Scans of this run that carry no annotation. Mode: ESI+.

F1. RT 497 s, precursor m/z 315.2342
over 50%: m/z 313.2077
10 to 50%: m/z 121.0654 / 288.9099 / 313.1278 / 220.2157 / 254.2390 / 184.8907 / 209.1229 / 255.1663 / 287.8927 / 313.2757 / 254.9471

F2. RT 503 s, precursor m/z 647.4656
over 50%: m/z 335.2193
10 to 50%: m/z 336.2216 / 223.1369 / 336.2664
up to 10%: m/z 249.1091 / 370.2580 / 264.9567 / 305.2480 / 172.1100 / 224.0981 / 156.8202 / 339.1553 / 605.7173 / 131.9335 / 173.0537 / 222.9408 / 442.9284 / 456.3165 / 580.2879 / 643.3636 / 644.5452 / 337.1020 / 512.7632 / 271.8976 / 337.2229 / 644.4240 / 645.4248

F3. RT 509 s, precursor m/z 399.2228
over 50%: m/z 397.2529 / 365.1408 / 329.3291 / 250.1183 / 318.2046 / 368.1511 / 397.1909 / 98.9727 / 117.0659 / 273.0636 / 358.1666 / 132.0935 / 153.0577 / 262.0752 / 283.2586 / 299.1562 / 397.3162 / 252.1870
10 to 50%: m/z 357.1994 / 357.1449 / 136.1085

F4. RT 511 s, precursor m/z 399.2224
over 50%: m/z 194.1356 / 173.0878 / 362.1927 / 357.2184 / 197.0410 / 355.1642 / 127.0763 / 365.2363 / 262.1076 / 355.2204 / 181.1193 / 194.1106 / 397.2688 / 397.3421 / 145.0654 / 210.1083 / 309.2769 / 232.9752 / 396.2502 / 267.1022 / 371.2467 / 343.1359 / 345.1663 / 358.2723 / 271.1553 / 243.9384 / 383.3174 / 241.1400

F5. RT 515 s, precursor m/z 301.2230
over 50%: m/z 299.1666 / 271.0877 / 278.1909 / 265.1859 / 159.1362 / 284.1201 / 153.0946 / 176.0376 / 262.8651 / 129.9864 / 169.0898 / 121.0654 / 256.9686 / 284.2509 / 194.0495 / 263.2394 / 299.0427 / 299.1985 / 159.9656 / 235.0480 / 258.2429 / 242.2411 / 252.1238 / 287.1266

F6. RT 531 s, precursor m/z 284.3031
over 50%: m/z 215.1863 / 142.9544 / 247.2471 / 209.1920 / 268.0331 / 231.8770 / 111.1129 / 218.1094 / 135.1171 / 155.0807 / 238.1488 / 265.1739 / 267.2616 / 257.2559 / 95.0841 / 222.9914 / 282.2789

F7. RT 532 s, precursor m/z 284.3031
over 50%: m/z 136.1264 / 192.9481 / 151.9717 / 247.2379 / 171.1144 / 248.2433 / 269.2825 / 238.2534 / 144.1323 / 81.9557 / 247.1722 / 116.0649 / 242.8582 / 158.9582 / 173.1508 / 219.1158 / 221.9231 / 223.1699
10 to 50%: m/z 282.2809

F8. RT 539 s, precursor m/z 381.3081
over 50%: m/z 174.0977 / 208.1405 / 329.1858 / 169.1913 / 379.2061 / 190.0022 / 223.1138 / 289.2829 / 375.7820 / 214.2567 / 301.1603 / 321.2336 / 252.8772 / 313.2132 / 128.9521 / 307.2025 / 178.0797 / 333.2019 / 178.1195 / 135.8714 / 226.9436

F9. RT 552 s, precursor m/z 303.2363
over 50%: m/z 301.1272 / 301.2085 / 142.0262 / 145.1019 / 103.1358 / 241.1904 / 245.8920 / 258.8585 / 111.0798 / 284.1751
10 to 50%: m/z 143.8558 / 289.2766 / 203.1045

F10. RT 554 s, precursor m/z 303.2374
over 50%: m/z 301.1241
10 to 50%: m/z 301.1726 / 278.1096 / 301.2158 / 231.2089 / 261.8964 / 141.0510 / 188.8031 / 223.0906

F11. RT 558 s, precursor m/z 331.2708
over 50%: m/z 285.2210 / 267.2084
10 to 50%: m/z 133.1016 / 121.1001 / 147.1174 / 149.0950 / 201.1644 / 131.0855 / 187.1462 / 175.1448 / 119.0841 / 109.1019 / 173.1322 / 201.1273 / 209.1521 / 257.1866 / 105.0696 / 165.1256 / 161.1320 / 145.1015 / 159.1161 / 107.0853 / 185.1317 / 329.1517 / 243.2103 / 163.1521 / 117.0695 / 203.1830

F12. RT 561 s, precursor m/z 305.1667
over 50%: m/z 303.1103 / 273.1443 / 259.1920 / 149.8336
10 to 50%: m/z 103.0491 / 241.1970 / 303.1606 / 137.1342 / 169.1194 / 239.8730 / 303.2279

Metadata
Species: Cyanobacteria
Acquired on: maXis
Preparation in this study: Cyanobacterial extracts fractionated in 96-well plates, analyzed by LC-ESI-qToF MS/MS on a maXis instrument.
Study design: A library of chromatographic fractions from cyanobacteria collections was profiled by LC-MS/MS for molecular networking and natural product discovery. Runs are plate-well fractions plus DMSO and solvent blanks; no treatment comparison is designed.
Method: LC-ESI-qToF MS/MS, maXis
Study: Cyanobacteria
Accession: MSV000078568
